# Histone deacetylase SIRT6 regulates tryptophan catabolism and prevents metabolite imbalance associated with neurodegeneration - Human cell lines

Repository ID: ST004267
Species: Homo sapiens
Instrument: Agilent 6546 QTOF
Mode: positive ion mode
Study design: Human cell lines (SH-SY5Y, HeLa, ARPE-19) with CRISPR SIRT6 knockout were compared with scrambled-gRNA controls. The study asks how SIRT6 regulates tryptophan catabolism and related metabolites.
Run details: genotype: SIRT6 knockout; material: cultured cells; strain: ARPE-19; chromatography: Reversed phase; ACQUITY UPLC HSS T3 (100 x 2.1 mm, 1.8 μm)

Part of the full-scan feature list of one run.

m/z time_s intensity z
200.091 170 3.3e4 -
732.118 170 1.7e4 -
218.102 170 1.7e4 -
262.066 170 1.6e4 -
253.118 171 1.2e5 1
175.086 171 7.9e4 1
210.196 171 7.7e4 1
241.079 171 6.8e4 -
294.144 171 5.4e4 1
137.045 171 5.4e4 -
372.083 171 4.7e4 -
305.085 171 4.6e4 -
283.103 171 3.8e4 -
710.137 171 2.9e4 -
688.154 171 2.7e4 -
350.101 171 2.5e4 -
378.094 171 2.3e4 -
275.100 171 2.2e4 -
157.047 171 2.0e4 -
344.581 171 1.9e4 -
110.008 172 1.8e4 -
378.132 174 5.4e4 -
172.042 174 3.8e4 -
247.110 174 1.8e4 -
573.947 175 7.1e4 -
595.929 175 4.5e4 -
220.063 175 3.9e4 -
229.154 175 2.7e4 -
171.062 175 1.6e4 -
177.102 176 1.4e5 1
469.105 176 1.4e5 1
250.093 176 1.2e5 -
160.075 176 6.9e4 1
491.087 176 4.1e4 1
508.106 176 1.6e4 2
618.872 176 1.6e4 -
380.148 177 4.0e4 1
267.133 179 6.1e4 1
235.111 179 4.8e4 -
269.110 179 4.6e4 -
429.244 179 4.6e4 1
577.245 179 2.9e4 -
236.073 179 2.5e4 -
199.057 179 1.9e4 -
100.112 180 1.0e5 -
186.112 180 9.7e4 1
159.091 180 4.0e4 -
203.139 180 3.4e4 -
483.991 180 2.4e4 -
211.107 180 2.4e4 -
174.112 180 2.2e4 -
625.004 180 1.6e4 -
151.035 181 3.1e4 -
125.986 181 2.3e4 -
634.289 181 1.6e4 2
262.164 182 7.4e4 1
143.068 182 2.9e4 -
183.026 182 2.6e4 -
603.022 182 2.2e4 1
362.101 182 2.1e4 -
262.966 182 2.0e4 -
578.923 182 2.0e4 1
560.266 182 1.9e4 -
121.974 182 1.8e4 -
205.008 184 8.0e4 1
164.037 184 7.5e4 -
276.144 184 6.5e4 1
186.019 184 3.9e4 -
628.900 184 2.2e4 1
101.059 184 2.1e4 -
122.027 184 1.9e4 -
208.001 184 1.7e4 -
606.919 185 9.7e4 -
424.075 185 2.8e4 -
633.788 185 2.2e4 1
297.107 185 1.8e4 -
259.092 186 1.4e5 1
402.093 186 1.3e5 1
281.074 186 1.3e5 1
127.050 186 8.6e4 -
380.111 186 8.1e4 1
232.117 186 7.7e4 -
265.079 186 4.3e4 -
322.187 186 4.2e4 -
297.048 186 2.1e4 -
157.083 187 1.4e5 -
138.091 187 9.7e4 1
90.976 187 9.7e4 -
194.048 187 8.7e4 -
216.030 187 6.7e4 -
333.105 187 4.4e4 1
339.032 187 3.0e4 -
238.012 187 2.9e4 -
293.113 187 1.8e4 -
303.094 187 1.7e4 -
281.113 189 8.1e4 1
178.107 190 5.1e4 -
257.041 190 2.7e4 -
338.097 191 7.4e4 -
164.074 191 6.7e4 -
328.138 191 5.4e4 1
280.092 191 3.5e4 1
106.515 191 2.9e4 -
336.162 191 2.1e4 2
749.953 191 1.8e4 -
88.112 191 1.7e4 -
84.080 191 1.7e4 -
119.039 191 1.7e4 -
231.082 191 1.6e4 -
192.987 192 1.3e5 -
347.011 192 1.1e5 1
325.029 192 9.6e4 -
287.073 192 7.8e4 1
171.005 192 7.6e4 -
684.007 192 7.4e4 1
287.061 192 7.0e4 1
507.042 192 6.8e4 1
705.989 192 6.5e4 1
226.068 192 6.0e4 -
227.995 192 5.5e4 -
435.080 192 5.1e4 -
319.010 192 4.5e4 -
419.103 192 4.3e4 -
303.038 192 4.2e4 -
156.041 192 3.6e4 -
368.993 192 3.6e4 -
152.023 192 3.5e4 -
714.937 192 3.1e4 1
375.001 192 3.1e4 -
529.025 192 2.9e4 -
289.050 192 2.9e4 -
860.013 192 2.6e4 1
360.079 192 2.4e4 -
144.102 192 2.3e4 -
485.060 192 2.2e4 -
664.002 192 2.2e4 -
421.093 192 2.1e4 -
457.061 192 2.1e4 -
838.031 192 2.1e4 -
346.981 192 2.0e4 2
551.006 192 2.0e4 -
868.961 192 1.9e4 -
286.103 192 1.9e4 -
144.034 192 1.9e4 -
150.076 192 1.8e4 -
110.034 192 1.7e4 -
380.148 194 7.7e4 1
490.213 194 3.0e4 1
727.971 194 2.9e4 1
196.045 194 2.6e4 -
262.200 194 2.0e4 -
197.078 194 1.7e4 -
288.191 194 1.7e4 -
203.012 194 1.6e4 -
389.131 195 1.4e5 1
276.180 195 8.6e4 1
215.031 195 3.3e4 -
180.087 195 1.9e4 -
159.065 195 1.8e4 -
212.022 195 1.7e4 -
198.995 196 6.8e4 -
217.154 196 5.8e4 1
234.971 196 5.0e4 -
221.095 196 4.8e4 -
274.164 196 4.4e4 -
411.113 196 4.0e4 1
235.110 196 3.7e4 -
279.100 196 1.9e4 -
236.969 196 1.7e4 -
256.953 197 4.4e4 -
194.117 197 2.7e4 -
346.160 197 1.7e4 -
267.097 199 8.4e4 -
117.054 199 5.2e4 -
161.018 199 5.0e4 -
289.079 199 4.5e4 -
279.133 200 7.4e4 1
416.109 200 6.5e4 1
438.091 200 2.3e4 -
216.626 201 3.4e4 -
262.084 201 2.2e4 1
196.865 201 1.6e4 -
301.473 202 6.1e4 2
262.164 202 5.7e4 1
138.906 202 5.4e4 -
140.903 202 3.8e4 -
135.003 202 2.3e4 -
198.862 202 1.6e4 -
90.976 204 9.4e4 -
573.947 204 6.8e4 1
141.052 204 4.0e4 -
101.059 204 3.5e4 -
61.039 204 3.4e4 -
595.929 204 3.2e4 1
224.053 204 2.9e4 -
151.035 204 2.7e4 -
280.960 204 2.4e4 -
628.901 204 2.4e4 1
59.049 204 2.0e4 -
219.133 205 8.8e4 -
347.048 205 3.7e4 -
405.008 205 1.8e4 -
202.071 205 1.6e4 -
233.078 206 5.8e4 -
266.100 206 3.5e4 -
305.064 206 3.0e4 -
212.149 206 2.4e4 -
552.968 206 2.1e4 1
330.166 206 1.9e4 -
153.138 207 3.7e4 -
367.197 207 2.6e4 1
243.170 209 1.3e5 1
397.110 209 1.1e5 1
404.184 209 9.2e4 1
562.189 209 7.7e4 1
584.170 209 6.3e4 1
77.038 209 5.1e4 -
725.992 209 4.5e4 1
891.070 209 3.9e4 1
739.026 209 3.5e4 1
455.069 209 2.9e4 -
642.129 209 2.5e4 -
913.052 209 2.4e4 1
534.190 209 2.2e4 -
518.212 209 2.1e4 -
148.076 209 2.0e4 -
935.034 209 1.9e4 -
375.128 209 1.7e4 -
433.086 209 1.6e4 -
761.008 209 1.6e4 -
107.049 210 1.4e5 1
166.299 210 4.3e4 -
226.024 210 4.1e4 -
471.205 210 3.8e4 1
166.334 210 2.6e4 -
121.091 210 2.6e4 -
166.368 210 2.5e4 -
146.165 210 2.5e4 -
166.351 210 2.3e4 -
717.043 210 2.2e4 -
144.102 210 2.1e4 -
449.223 211 7.1e4 1
260.160 211 3.6e4 -
291.100 211 3.1e4 1
445.207 211 2.5e4 -
774.155 211 1.9e4 1
796.136 211 1.6e4 1
302.110 212 1.1e5 1
134.096 212 3.2e4 -
318.084 212 3.1e4 -
275.109 212 1.6e4 -
138.031 214 1.2e5 -
163.084 214 4.3e4 -
268.008 214 4.2e4 -
101.072 214 3.3e4 -
123.068 214 2.5e4 -
190.045 214 2.3e4 -
101.086 214 2.0e4 -
268.125 214 2.0e4 -
324.092 214 1.7e4 -
246.144 215 9.5e4 1
281.050 215 5.1e4 -
251.077 215 5.0e4 -
317.110 215 4.5e4 1
392.181 215 3.0e4 -
275.042 215 2.9e4 -
416.155 215 2.4e4 -
180.016 215 2.3e4 -
424.171 215 2.3e4 -
220.060 215 1.8e4 -
289.033 215 1.6e4 -
416.111 216 7.6e4 1
174.112 216 5.0e4 -
273.059 216 3.6e4 -
253.118 216 3.3e4 -
438.093 216 1.6e4 -
249.126 217 1.4e5 1
249.084 217 9.2e4 1
227.102 217 8.6e4 1
203.139 217 7.6e4 1
285.051 217 3.3e4 -
348.169 217 2.6e4 -
192.065 217 2.5e4 -
210.073 217 1.7e4 -
676.960 217 1.7e4 -
176.992 217 1.6e4 -
123.055 219 1.3e5 -
185.042 219 2.8e4 -
265.056 219 2.4e4 -
218.977 219 2.2e4 -
139.036 219 2.0e4 -
551.966 220 1.4e5 -
243.073 220 6.1e4 1
206.138 220 3.0e4 -
96.922 220 2.9e4 -
140.903 220 2.6e4 -
228.120 220 2.5e4 -
231.083 221 8.8e4 -
182.079 221 7.0e4 -
82.945 221 5.4e4 -
160.096 221 4.8e4 -
138.906 221 3.6e4 -
198.052 221 1.7e4 -
234.079 222 5.9e4 -
187.094 222 2.3e4 -
401.188 224 5.2e4 -
180.063 224 2.9e4 -
277.126 224 2.4e4 -
311.123 224 2.3e4 -
255.131 224 1.8e4 -
399.173 225 6.4e4 -
324.037 225 2.5e4 -
452.259 225 2.4e4 -
312.129 225 2.2e4 -
376.193 226 1.4e5 1
300.058 226 1.1e5 1
724.283 226 1.1e5 1
477.181 226 8.9e4 1
749.094 226 8.8e4 1
499.165 226 8.7e4 1
771.076 226 7.8e4 1
780.023 226 7.6e4 1
702.301 226 7.5e4 -
150.049 226 7.4e4 2
746.265 226 6.2e4 -
158.035 226 5.9e4 2
202.107 226 5.2e4 -
280.055 226 5.0e4 1
59.049 226 4.9e4 -
142.060 226 4.7e4 -
563.132 226 3.7e4 1
802.005 226 3.5e4 1
521.147 226 3.5e4 -
493.147 226 3.4e4 -
239.091 226 3.2e4 -
335.180 226 3.2e4 1
385.196 226 3.1e4 1
480.198 226 3.0e4 1
727.112 226 2.9e4 -
990.185 226 2.8e4 -
390.515 226 2.8e4 2
183.063 226 2.7e4 -
135.101 226 2.5e4 -
463.187 226 2.5e4 -
117.091 226 2.2e4 -
231.102 226 2.2e4 2
425.165 226 2.1e4 -
804.224 226 2.1e4 -
90.055 226 1.7e4 -
288.191 227 2.2e4 -
299.091 227 1.8e4 -
322.040 229 7.3e4 -
793.058 229 3.0e4 1
237.123 229 2.6e4 -
209.128 230 4.7e4 1
460.193 230 4.5e4 -
379.998 230 2.0e4 -
384.114 231 1.2e5 1
197.128 231 4.3e4 -
230.600 231 2.2e4 -
211.105 231 1.7e4 -
406.096 231 1.6e4 -
174.148 232 1.3e5 1
184.169 232 8.0e4 1
241.115 234 2.9e4 -
184.096 234 2.3e4 -
164.037 235 9.6e4 -
201.993 235 2.9e4 -
220.107 235 1.7e4 -
208.001 235 1.7e4 -
82.945 237 5.4e4 -
505.102 237 4.3e4 1
138.906 237 3.8e4 -
218.138 237 3.6e4 -
140.903 237 2.5e4 -
65.012 237 2.4e4 -
146.117 237 1.7e4 -
595.929 239 3.1e4 -
101.059 239 3.0e4 -
628.900 239 2.5e4 -
261.144 240 9.5e4 1
567.934 240 2.0e4 -
243.133 240 1.8e4 -
246.144 241 9.4e4 1
220.131 241 3.4e4 -
545.952 241 2.0e4 -
247.128 242 8.4e4 1
449.223 242 6.1e4 1
573.947 242 6.0e4 -
171.062 242 4.2e4 -
243.073 244 4.7e4 1
281.149 244 3.4e4 1
260.160 245 9.4e4 1
549.970 245 1.8e4 -
247.115 246 3.5e4 -
259.105 246 2.7e4 -
296.134 246 2.0e4 -
488.684 247 9.3e4 2
499.675 247 4.2e4 2
328.093 249 2.5e4 -
